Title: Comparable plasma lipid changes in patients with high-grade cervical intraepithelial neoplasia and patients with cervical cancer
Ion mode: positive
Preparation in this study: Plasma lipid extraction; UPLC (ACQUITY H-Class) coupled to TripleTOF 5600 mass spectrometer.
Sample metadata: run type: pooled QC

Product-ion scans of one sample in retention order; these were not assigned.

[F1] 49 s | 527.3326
s, 50-100% | 527.331 527.338
w, 0-10% | 59.066

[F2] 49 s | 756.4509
s, 50-100% | 756.448 756.455
w, 0-10% | 93.071

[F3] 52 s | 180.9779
s, 50-100% | 98.976 139.995 140.000 140.004 180.979
m, 10-50% | 98.973 163.110

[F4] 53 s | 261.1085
s, 50-100% | 261.111
w, 0-10% | 59.065 144.933 200.971 201.900 201.966 208.135 216.940 216.961

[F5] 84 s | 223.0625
s, 50-100% | 207.029 207.033 223.061 223.065
m, 10-50% | 120.053 149.025 207.037

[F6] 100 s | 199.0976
s, 50-100% | 158.011 158.015
m, 10-50% | 98.974 157.972
w, 0-10% | 54.989 157.100

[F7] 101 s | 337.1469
s, 50-100% | 59.061
m, 10-50% | 58.893 279.178 337.152

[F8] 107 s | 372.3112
s, 50-100% | 372.313
m, 10-50% | 355.117
w, 0-10% | 60.084 313.244 355.099 355.157

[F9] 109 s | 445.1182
s, 50-100% | 59.060 382.946 429.091 445.116

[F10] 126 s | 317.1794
s, 50-100% | 317.177 317.182
m, 10-50% | 256.957 300.290 300.297

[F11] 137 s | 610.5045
s, 50-100% | 355.066 575.473 593.471 593.484 610.505
m, 10-50% | 575.450 593.450

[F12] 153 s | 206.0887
s, 50-100% | 150.027
m, 10-50% | 146.914 146.918 149.020 149.026 150.032 150.037 206.085 206.091
w, 0-10% | 148.098

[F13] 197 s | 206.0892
s, 50-100% | 150.025
m, 10-50% | 146.916 146.921 149.018 149.023 150.029 206.089
w, 0-10% | 57.072

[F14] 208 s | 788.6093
s, 50-100% | 788.601 788.613
w, 0-10% | 156.064 176.098 726.216

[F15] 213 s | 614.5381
s, 50-100% | 281.245 317.260 317.266 317.271 614.534
m, 10-50% | 281.236 281.252 299.258 597.495 597.508

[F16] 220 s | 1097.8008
s, 50-100% | 1097.785 1097.794
m, 10-50% | 1036.716 1097.808
w, 0-10% | 802.593 852.709 975.902 976.343 992.283 994.069 1005.057

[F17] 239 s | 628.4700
s, 50-100% | 546.339 546.345 546.352 546.362 546.372 628.462 628.476
m, 10-50% | 465.236

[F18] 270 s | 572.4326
s, 50-100% | 572.430 572.437
m, 10-50% | 563.909 563.933
w, 0-10% | 59.061

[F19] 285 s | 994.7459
s, 50-100% | 994.739 994.757
w, 0-10% | 514.700

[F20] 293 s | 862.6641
s, 50-100% | 862.658 862.666 862.675
w, 0-10% | 133.087 429.001 801.098

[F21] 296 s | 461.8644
s, 50-100% | 445.110 445.116 445.125
m, 10-50% | 341.024 429.077 429.092 445.104 445.134 445.140 453.345 453.357 453.372 461.865

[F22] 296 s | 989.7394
s, 50-100% | 989.731 989.749
m, 10-50% | 896.573
w, 0-10% | 439.370 868.136 873.222 883.880 885.792 892.689 897.919 898.795 899.431 906.691 917.834

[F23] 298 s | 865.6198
s, 50-100% | 865.597 865.614 865.622 865.635
m, 10-50% | 865.572 865.589
w, 0-10% | 865.456 865.510 865.527 865.547 865.668 865.701 866.021

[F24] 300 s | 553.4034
s, 50-100% | 553.399 553.406
w, 0-10% | 102.127 509.843 509.884 510.025 512.277

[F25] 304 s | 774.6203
s, 50-100% | 774.610 774.622 774.630
w, 0-10% | 650.992 662.633 667.370 668.710 730.793

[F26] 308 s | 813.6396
s, 50-100% | 813.643
w, 0-10% | 358.301 778.532 782.653

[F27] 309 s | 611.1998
s, 50-100% | 611.197 611.208
m, 10-50% | 356.077
w, 0-10% | 147.067 221.086 463.503 485.240 507.223 510.123

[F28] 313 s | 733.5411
s, 50-100% | 733.534 733.541 733.549
w, 0-10% | 156.115 672.559 672.881 689.560 689.872

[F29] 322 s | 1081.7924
s, 50-100% | 1081.789 1081.798 1081.808
w, 0-10% | 601.488 791.116 963.742 978.085 989.852 990.097 998.164 1012.167 1019.728 1019.886 1020.062 1020.884 1021.832

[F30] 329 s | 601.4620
s, 50-100% | 601.462
w, 0-10% | 173.126 191.145 541.200

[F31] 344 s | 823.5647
s, 50-100% | 805.537 823.566
m, 10-50% | 805.545 805.553
w, 0-10% | 184.071

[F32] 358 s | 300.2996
s, 50-100% | 283.170 283.175
m, 10-50% | 133.085 283.182 283.187
w, 0-10% | 89.059 177.110 214.949 283.991

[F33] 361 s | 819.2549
s, 50-100% | 819.255 819.267
w, 0-10% | 59.067

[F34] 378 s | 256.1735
s, 50-100% | 239.147 239.153
m, 10-50% | 84.079 127.086 133.092 196.138 196.912 196.924 214.123 214.152 239.142 256.172 256.176

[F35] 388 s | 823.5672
s, 50-100% | 823.571
m, 10-50% | 805.498 805.551
w, 0-10% | 184.073 751.572

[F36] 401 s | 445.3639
s, 50-100% | 59.062 59.069 185.112 428.373 428.387 445.361 445.367

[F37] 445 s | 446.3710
s, 50-100% | 446.371
m, 10-50% | 428.360 429.384
w, 0-10% | 139.075 290.290 308.305 430.084

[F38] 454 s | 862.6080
s, 50-100% | 804.551 804.559 862.599 862.615
m, 10-50% | 804.523 804.535 804.543 804.571

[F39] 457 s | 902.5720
s, 50-100% | 625.518 625.528 885.532 885.544 902.561 902.578
m, 10-50% | 625.500 625.511 885.515 885.561 885.569

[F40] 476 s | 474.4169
s, 50-100% | 416.368 474.417
m, 10-50% | 59.060 416.357
